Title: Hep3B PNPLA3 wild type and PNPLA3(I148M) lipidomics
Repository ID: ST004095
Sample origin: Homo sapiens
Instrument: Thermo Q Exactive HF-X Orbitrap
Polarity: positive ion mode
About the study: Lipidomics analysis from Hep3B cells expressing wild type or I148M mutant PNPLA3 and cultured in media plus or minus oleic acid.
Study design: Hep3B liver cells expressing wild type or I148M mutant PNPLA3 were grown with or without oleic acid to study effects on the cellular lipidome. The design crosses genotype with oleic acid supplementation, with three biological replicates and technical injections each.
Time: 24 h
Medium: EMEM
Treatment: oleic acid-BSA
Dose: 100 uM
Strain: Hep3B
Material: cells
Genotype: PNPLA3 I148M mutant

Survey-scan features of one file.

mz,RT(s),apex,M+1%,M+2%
1425.390,1130,6.1e5,-,-
1520.039,1130,5.9e5,-,-
578.521,1130,5.7e5,-,-
621.487,1130,5.4e5,-,-
913.668,1131,4.1e6,63,34
893.790,1131,2.1e6,-,-
928.771,1131,1.2e6,53,-
867.780,1131,9.9e5,-,-
828.709,1131,9.5e5,-,-
794.723,1131,9.3e5,-,-
883.735,1131,6.4e5,72,-
934.784,1131,5.8e5,68,-
858.691,1131,5.2e5,-,-
840.763,1132,8.9e5,62,-
922.831,1132,7.3e5,-,-
703.540,1132,5.7e5,-,-
973.725,1133,2.9e6,86,29
682.613,1133,2.1e6,-,-
989.698,1133,1.3e6,72,28
599.503,1133,8.5e5,49,-
230.124,1133,5.3e5,-,-
645.629,1133,5.1e5,-,-
995.785,1134,4.2e6,74,-
881.737,1134,2.0e6,46,-
963.683,1134,1.1e6,62,-
872.715,1134,6.7e5,-,-
1024.797,1134,5.8e5,-,-
1451.994,1134,3.9e6,86,41
994.785,1134,3.9e6,-,-
964.795,1134,3.2e6,85,-
854.723,1134,2.9e6,59,-
947.709,1134,2.5e6,61,-
1473.971,1134,1.8e6,89,67
938.780,1134,1.3e6,62,-
1404.990,1134,8.9e5,76,47
809.662,1134,6.3e5,65,-
975.787,1134,6.2e5,-,-
800.685,1134,6.1e5,-,-
923.709,1135,5.2e6,62,24
939.683,1135,1.7e6,70,38
804.710,1136,4.1e6,56,-
994.840,1136,2.2e6,81,32
872.681,1136,7.0e5,-,-
968.825,1137,3.2e6,61,19
1431.005,1137,3.0e6,83,37
1020.799,1137,9.9e5,-,-
680.692,1137,4.9e5,-,-
837.637,1138,1.5e6,59,-
884.771,1138,6.3e5,-,-
940.882,1138,5.7e5,82,-
821.662,1139,4.5e6,63,-
1413.979,1139,4.8e5,-,-
863.652,1140,2.7e6,56,26
956.770,1140,2.1e6,81,-
791.695,1140,2.0e6,-,-
930.754,1140,1.5e6,78,-
896.710,1140,8.5e5,-,-
905.797,1140,5.8e5,-,-
1495.037,1141,4.9e6,82,-
234.097,1141,7.8e5,-,-
878.779,1141,6.6e5,51,-
397.346,1142,6.8e5,-,-
711.639,1142,5.2e5,-,-
367.336,1143,5.1e6,29,-
992.827,1143,4.0e6,68,-
1457.021,1144,4.1e6,93,45
787.619,1144,1.8e6,-,-
759.673,1144,1.3e6,-,-
467.409,1144,1.1e6,39,-
789.622,1144,6.9e5,-,-
835.678,1144,5.7e5,60,-
1439.994,1144,5.6e5,-,-
682.616,1144,5.3e5,-,-
297.242,1144,5.1e5,-,-
771.647,1145,5.9e6,58,16
854.723,1145,5.5e6,65,-
999.741,1145,5.0e6,65,22
949.725,1145,4.0e6,65,-
813.636,1145,3.9e6,58,26
1021.796,1145,3.5e6,79,-
848.734,1145,2.6e6,81,21
495.441,1145,2.1e6,36,-
965.699,1145,1.7e6,70,26
1392.989,1145,1.6e6,-,-
822.718,1145,1.6e6,56,-
866.780,1145,1.3e6,65,-
885.694,1145,1.1e6,73,-
750.696,1145,1.1e6,-,-
1050.813,1145,1.0e6,78,-
835.756,1145,6.9e5,-,-
546.285,1145,6.8e5,-,-
211.133,1145,5.7e5,-,-
649.519,1145,5.2e5,-,-
279.232,1145,4.9e5,-,-
521.456,1146,4.9e6,38,-
493.425,1146,3.5e6,29,-
383.330,1146,3.2e6,-,-
1015.715,1146,2.4e6,69,33
520.508,1146,1.6e6,39,-
313.321,1146,1.5e6,22,-
982.786,1146,9.7e5,78,-
1000.799,1146,9.3e5,52,-
840.764,1146,8.9e5,63,54
939.739,1146,8.9e5,47,-
1521.049,1146,7.0e5,-,-
1567.380,1146,6.9e5,98,-
743.639,1146,6.3e5,-,-
424.363,1146,6.0e5,-,-
716.551,1146,5.5e5,-,-
901.668,1146,4.9e5,-,-
892.795,1147,4.7e6,63,40
973.725,1147,4.0e6,74,-
989.698,1147,1.9e6,61,-
1024.798,1147,1.0e6,-,-
1403.986,1147,6.6e5,-,-
1542.370,1147,5.8e5,-,-
775.679,1147,5.4e5,-,-
747.567,1147,5.0e5,-,-
1393.993,1148,1.4e6,41,-
911.708,1148,1.2e6,63,-
927.682,1148,4.8e5,-,-
804.779,1149,4.5e6,45,15
1483.037,1149,7.7e5,79,-
1598.352,1149,6.7e5,67,-
962.780,1149,4.9e5,-,-
1449.972,1150,1.9e6,100,-
1046.817,1150,1.6e6,66,-
1423.959,1150,9.8e5,64,-
884.731,1150,5.5e5,-,-
400.320,1150,5.4e5,-,-
906.805,1150,4.7e5,-,-
830.724,1151,4.7e6,61,-
893.742,1151,4.3e6,-,-
946.836,1151,2.2e6,60,31
1401.980,1151,1.5e6,107,-
944.822,1151,1.4e6,-,-
994.840,1151,9.4e5,-,-
861.773,1151,8.1e5,-,-
504.040,1151,7.6e5,-,-
811.919,1151,6.5e5,-,-
569.456,1151,5.9e5,-,-
624.506,1151,5.7e5,-,-
825.613,1151,5.5e5,-,-
932.770,1151,5.3e6,78,-
547.472,1151,4.9e6,52,-
1427.994,1151,4.2e6,98,48
889.668,1151,3.2e6,53,-
840.656,1151,2.4e6,41,-
875.753,1151,1.9e6,-,-
935.778,1151,8.7e5,-,-
760.669,1151,6.6e5,-,-
518.493,1151,6.4e5,-,-
1674.384,1151,6.2e5,-,-
1746.464,1151,5.7e5,-,-
960.791,1151,5.3e5,-,-
214.469,1152,1.3e6,-,-
1695.443,1152,9.6e5,128,92
1479.011,1152,7.3e5,-,-
549.488,1153,3.5e6,-,-
950.781,1153,2.6e6,71,-
1669.430,1153,1.3e6,86,62
889.768,1153,8.6e5,-,-
595.472,1153,7.3e5,-,-
886.984,1153,6.3e5,-,-
1701.404,1153,6.2e5,71,-
937.804,1153,6.2e5,-,-
1001.904,1153,5.2e5,-,-
223.690,1153,4.8e5,-,-
915.683,1154,4.3e6,58,34
573.487,1154,1.9e6,57,-
890.778,1154,1.3e6,-,-
1593.398,1154,8.6e5,104,65
986.884,1154,6.4e5,-,-
391.283,1154,5.6e5,-,-
930.848,1154,5.5e5,-,-
576.507,1155,2.9e6,-,-
411.362,1155,2.3e6,-,-
526.431,1155,2.0e6,-,-
1619.413,1155,1.0e6,111,63
282.279,1155,9.1e5,-,-
1625.372,1155,7.8e5,-,-
246.242,1155,7.2e5,-,-
1454.010,1156,4.6e6,85,47
839.652,1156,4.6e6,-,-
874.749,1156,3.6e6,-,-
519.440,1156,2.7e6,38,-
1475.987,1156,1.8e6,-,-
725.687,1156,1.5e6,47,-
860.770,1156,1.1e6,-,-
876.756,1156,8.6e5,-,-
339.289,1156,8.4e5,-,-
290.269,1156,8.3e5,-,-
218.211,1156,7.8e5,-,-
1645.424,1156,7.5e5,89,-
1522.056,1156,5.9e5,-,-
204.677,1156,5.2e5,-,-
601.473,1156,4.9e5,-,-
885.673,1157,6.2e6,62,-
901.646,1157,1.6e6,83,48
700.606,1157,1.4e6,-,-
